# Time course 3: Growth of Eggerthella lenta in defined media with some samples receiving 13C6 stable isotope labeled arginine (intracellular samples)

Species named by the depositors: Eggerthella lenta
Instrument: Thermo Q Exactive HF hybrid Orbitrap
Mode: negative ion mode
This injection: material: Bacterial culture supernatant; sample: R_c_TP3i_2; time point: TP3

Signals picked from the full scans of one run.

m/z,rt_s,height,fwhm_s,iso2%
223.9122,291,2.5e4,33,-
112.9639,291,2.5e4,6,-
212.0194,291,2.4e4,65,-
355.8498,291,2.3e4,52,-
190.8885,291,2.3e4,68,-
241.8324,291,2.2e4,28,-
146.9060,291,2.1e4,30,-
214.8924,291,1.9e4,6,-
212.0865,291,1.3e4,5,-
186.9056,291,1.3e4,47,-
216.8195,291,1.2e4,30,-
405.8320,291,1.2e4,22,-
159.0664,291,1.2e4,6,-
184.9022,291,1.1e4,10,-
130.0510,292,1.2e5,39,-
207.9311,292,5.3e4,118,-
334.8639,292,2.2e4,66,-
138.9876,292,1.4e4,56,-
385.8332,292,1.3e4,95,-
359.1255,292,2.7e4,3,-
112.9903,292,1.4e4,10,-
210.8841,292,1.1e4,17,-
113.0078,293,2.5e4,18,-
187.8712,293,1.1e4,10,-
183.8981,295,4.1e4,72,-
263.9198,295,2.3e4,31,-
134.0143,295,2.0e4,30,-
135.0106,295,6.2e4,4,-
260.9165,295,1.4e4,11,-
124.9840,296,2.5e4,22,-
146.9074,296,2.0e4,12,-
91.0001,296,1.9e4,4,-
190.9181,296,1.8e4,16,-
112.0517,296,1.6e4,17,-
189.9365,296,1.1e4,12,-
100.9050,297,1.3e4,9,-
388.8420,298,3.2e4,90,-
190.9778,298,3.2e4,18,-
119.0350,298,2.8e4,52,-
146.9719,298,2.5e4,32,-
206.9219,298,2.2e4,73,-
100.0405,298,1.2e4,49,-
403.8318,299,2.7e4,85,-
101.9520,299,2.0e4,70,-
393.8031,299,1.1e4,53,-
98.9069,300,4.0e4,135,-
191.9285,300,3.5e4,84,-
190.8776,300,1.8e4,14,-
90.9880,301,5.4e4,19,-
103.9202,301,3.8e4,13,-
387.2871,301,1.2e4,6,-
407.8271,301,1.1e4,21,-
135.0107,302,5.9e4,33,-
340.8550,302,1.6e4,52,-
100.9047,302,1.3e4,7,-
241.8273,302,1.3e4,13,-
189.0883,303,1.1e4,48,-
130.0510,303,1.4e5,13,-
336.0374,303,2.4e4,5,-
112.9645,303,1.9e4,6,-
113.0087,303,1.7e4,19,-
95.0252,303,1.3e4,51,-
297.8274,304,2.2e4,56,-
190.9385,304,2.0e4,15,-
146.9414,304,1.9e4,8,-
214.8895,304,1.6e4,6,-
134.8945,304,1.2e4,49,-
484.7905,307,1.5e4,58,-
336.8590,307,1.2e5,89,-
140.9861,307,6.6e4,14,-
91.0190,307,5.3e4,6,-
482.7900,307,2.1e4,44,-
343.8204,307,1.9e4,34,-
199.8869,308,9.6e4,98,-
187.8574,308,3.6e4,7,-
124.8912,308,2.8e4,47,-
335.8622,308,2.8e4,56,-
91.0004,308,1.9e4,13,-
212.0634,308,1.5e4,65,-
233.1046,308,1.2e4,19,-
212.0159,309,1.7e4,18,-
214.9351,309,1.7e4,6,-
328.8285,309,1.3e4,31,-
210.0596,309,1.1e4,36,-
136.8946,309,1.3e4,82,-
100.9049,310,1.7e4,13,-
87.0088,311,4.1e4,48,-
337.8618,311,1.7e4,53,-
198.8902,311,1.2e4,24,-
91.0077,312,1.8e4,3,-
277.8769,312,1.8e4,39,-
118.0299,312,1.6e4,31,-
227.8946,312,1.4e4,50,-
195.8946,312,2.3e4,55,-
91.0195,313,5.8e4,16,-
61.9975,313,4.2e4,4,-
212.1303,313,2.3e4,9,-
189.9077,313,1.9e4,17,-
74.0248,313,1.4e4,61,-
123.9020,314,4.2e4,131,-
90.9993,314,1.6e4,11,-
155.8971,315,2.6e4,72,-
189.8115,315,2.0e4,25,-
118.0510,315,1.5e5,47,-
61.9792,315,4.3e4,4,-
187.8149,315,3.3e4,35,-
173.1045,315,3.2e4,62,-
345.8196,315,1.4e4,8,-
146.9322,315,1.3e4,7,-
128.0088,317,1.3e4,50,-
316.9096,317,1.1e4,13,-
130.0510,318,1.5e5,11,-
140.9861,318,5.6e4,9,-
404.8467,318,1.7e4,15,-
100.9051,318,1.2e4,8,-
316.8015,318,1.2e4,39,-
153.9000,318,8.0e4,101,-
190.9180,318,1.3e4,4,-
326.8303,320,3.3e4,68,-
214.8200,320,2.1e4,10,-
190.8783,320,1.9e4,23,-
159.0664,320,1.2e4,5,-
187.8119,321,2.8e4,10,-
187.9065,321,2.7e4,6,-
212.0162,321,2.0e4,10,-
143.0543,321,1.6e4,31,-
162.9400,321,1.2e4,60,-
61.9970,321,4.6e4,6,-
170.9969,321,3.9e4,5,-
141.0306,321,3.5e4,54,-
186.8642,321,2.6e4,40,-
91.0072,321,2.3e4,16,-
189.9048,321,2.0e4,16,-
207.0512,321,1.9e4,28,-
89.0245,322,1.7e5,10,-
111.0201,322,1.5e5,31,-
203.1038,322,3.9e4,49,-
385.8452,322,2.4e4,54,-
112.0404,322,1.5e4,16,-
179.9028,322,1.3e4,72,-
325.8336,322,1.3e4,19,-
190.9387,322,1.2e4,13,-
186.1138,322,1.2e4,14,-
130.0510,323,1.6e5,5,-
134.0473,323,8.1e4,44,-
240.9111,323,8.0e4,105,-
190.9769,323,2.3e4,22,-
486.7668,323,2.2e4,43,-
125.8991,323,1.4e4,18,-
192.8905,323,1.2e4,5,-
90.9879,323,5.4e4,3,-
185.9496,323,1.6e4,14,-
146.9072,323,1.6e4,5,-
140.9861,324,5.4e4,4,-
146.9415,324,1.3e4,12,-
124.9840,325,3.8e4,22,-
236.9009,325,2.2e4,32,-
146.9984,327,1.3e4,73,-
140.9861,327,5.6e4,5,-
90.9871,328,4.0e4,4,-
187.8118,328,2.6e4,7,-
214.9374,328,2.4e4,22,-
144.0455,328,1.9e4,31,-
100.9050,328,1.3e4,12,-
425.8140,328,1.1e4,81,-
89.0245,329,1.6e5,12,-
130.0510,329,1.5e5,13,-
178.9160,329,1.3e4,5,-
114.0197,329,1.3e4,71,-
187.9063,329,2.9e4,4,-
212.0162,329,2.1e4,6,-
189.8092,329,1.9e4,27,-
214.8205,329,1.8e4,6,-
281.9502,329,1.5e4,69,-
497.1679,330,1.2e4,10,-
374.8173,330,1.2e4,15,-
128.0094,330,1.2e4,15,-
151.0262,331,6.7e4,4,-
248.0800,331,3.2e4,5,-
140.9861,332,5.5e4,4,-
61.9973,332,4.6e4,7,-
187.9092,332,3.1e4,11,-
189.8543,332,2.0e4,9,-
187.8574,333,4.2e4,9,-
214.9400,333,2.0e4,5,-
100.9049,333,1.4e4,4,-
128.0617,333,1.3e4,26,-
198.8901,333,1.2e4,19,-
192.9109,335,3.1e4,71,-
407.8267,335,1.3e4,12,-
91.0189,335,4.1e4,5,-
140.9861,337,6.4e4,12,-
187.8534,337,1.5e4,8,-
146.9414,338,1.6e4,27,-
233.1044,338,1.1e4,29,-
146.9985,338,1.5e4,53,-
189.8658,338,1.3e4,8,-
124.9840,339,4.0e4,9,-
101.9809,339,2.8e4,53,-
364.8725,339,2.2e4,51,-
